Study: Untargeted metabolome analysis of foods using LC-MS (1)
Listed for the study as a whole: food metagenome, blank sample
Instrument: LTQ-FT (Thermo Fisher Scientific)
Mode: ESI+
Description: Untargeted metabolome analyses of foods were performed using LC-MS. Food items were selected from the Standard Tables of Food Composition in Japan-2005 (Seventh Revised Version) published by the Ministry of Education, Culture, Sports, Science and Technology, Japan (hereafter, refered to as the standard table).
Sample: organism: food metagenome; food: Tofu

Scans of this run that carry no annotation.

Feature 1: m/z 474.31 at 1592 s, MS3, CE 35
Mz=443.3872 | relInt=999; Mz=465.3763 | relInt=431; Mz=423.6882 | relInt=326; Mz=466.0621 | relInt=310;
Mz=424.6789 | relInt=250; Mz=400.6976 | relInt=250; Mz=451.5802 | relInt=238; Mz=414.8943 | relInt=225;
Mz=406.2906 | relInt=179; Mz=452.3813 | relInt=167; Mz=457.2185 | relInt=132; Mz=427.4398 | relInt=129;
Mz=417.3126 | relInt=106; Mz=398.1163 | relInt=72; Mz=434.8657 | relInt=58; Mz=383.4937 | relInt=48;
Mz=444.4544 | relInt=47; Mz=384.2358 | relInt=46; Mz=415.8289 | relInt=44; Mz=448.4795 | relInt=39;
Mz=397.4121 | relInt=39; Mz=320.9357 | relInt=26

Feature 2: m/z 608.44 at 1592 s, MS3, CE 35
Mz=424.0549 | relInt=999; Mz=600.5349 | relInt=973; Mz=252.1955 | relInt=902; Mz=582.1585 | relInt=430;
Mz=459.5586 | relInt=268; Mz=541.6236 | relInt=234

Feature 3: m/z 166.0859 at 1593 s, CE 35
Mz=119.9489 | relInt=999; Mz=148.9509 | relInt=108

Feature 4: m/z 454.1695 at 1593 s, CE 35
Mz=288.9900 | relInt=999; Mz=244.2772 | relInt=432; Mz=166.1829 | relInt=233; Mz=418.2719 | relInt=130;
Mz=435.8874 | relInt=108; Mz=408.3330 | relInt=85; Mz=407.1928 | relInt=84; Mz=430.1239 | relInt=78;
Mz=400.2887 | relInt=74; Mz=366.2467 | relInt=68; Mz=437.5345 | relInt=67; Mz=392.2080 | relInt=60;
Mz=397.8930 | relInt=51; Mz=256.1772 | relInt=49; Mz=270.9282 | relInt=36

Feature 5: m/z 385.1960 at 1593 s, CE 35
Mz=220.0446 | relInt=999; Mz=366.9784 | relInt=137; Mz=357.0266 | relInt=81; Mz=339.2508 | relInt=54;
Mz=175.9761 | relInt=51; Mz=373.4467 | relInt=45; Mz=256.0225 | relInt=44; Mz=259.2138 | relInt=42;
Mz=342.2465 | relInt=40; Mz=252.2973 | relInt=35; Mz=362.0940 | relInt=32; Mz=263.1711 | relInt=32;
Mz=349.1534 | relInt=31; Mz=341.2265 | relInt=31

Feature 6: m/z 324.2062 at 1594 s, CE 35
Mz=268.1553 | relInt=999; Mz=212.1831 | relInt=36

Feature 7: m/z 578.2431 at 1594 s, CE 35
Mz=394.9800 | relInt=999; Mz=413.0413 | relInt=908; Mz=377.1152 | relInt=504; Mz=275.1915 | relInt=107;
Mz=565.9764 | relInt=100; Mz=359.2115 | relInt=92; Mz=307.2463 | relInt=74; Mz=411.7681 | relInt=56;
Mz=516.3343 | relInt=36; Mz=289.0422 | relInt=34; Mz=292.3606 | relInt=32; Mz=536.7798 | relInt=32;
Mz=375.8963 | relInt=26; Mz=551.0563 | relInt=22

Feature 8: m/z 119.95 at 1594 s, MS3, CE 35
Mz=102.9493 | relInt=999; Mz=92.8898 | relInt=692; Mz=90.8831 | relInt=195

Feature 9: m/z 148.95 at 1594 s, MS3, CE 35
Mz=130.9964 | relInt=999

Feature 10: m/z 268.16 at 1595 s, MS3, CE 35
Mz=212.0613 | relInt=999; Mz=252.0998 | relInt=39

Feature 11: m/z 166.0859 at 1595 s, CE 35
Mz=119.9321 | relInt=999; Mz=149.0006 | relInt=99

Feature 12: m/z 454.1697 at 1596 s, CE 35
Mz=289.1025 | relInt=999; Mz=414.6632 | relInt=624; Mz=431.9568 | relInt=442; Mz=166.0612 | relInt=368;
Mz=435.2987 | relInt=298; Mz=346.3070 | relInt=228; Mz=361.2095 | relInt=177; Mz=399.2137 | relInt=145;
Mz=304.3788 | relInt=141; Mz=271.0901 | relInt=110; Mz=324.9049 | relInt=87; Mz=437.0873 | relInt=64;
Mz=323.3496 | relInt=51; Mz=149.1301 | relInt=46
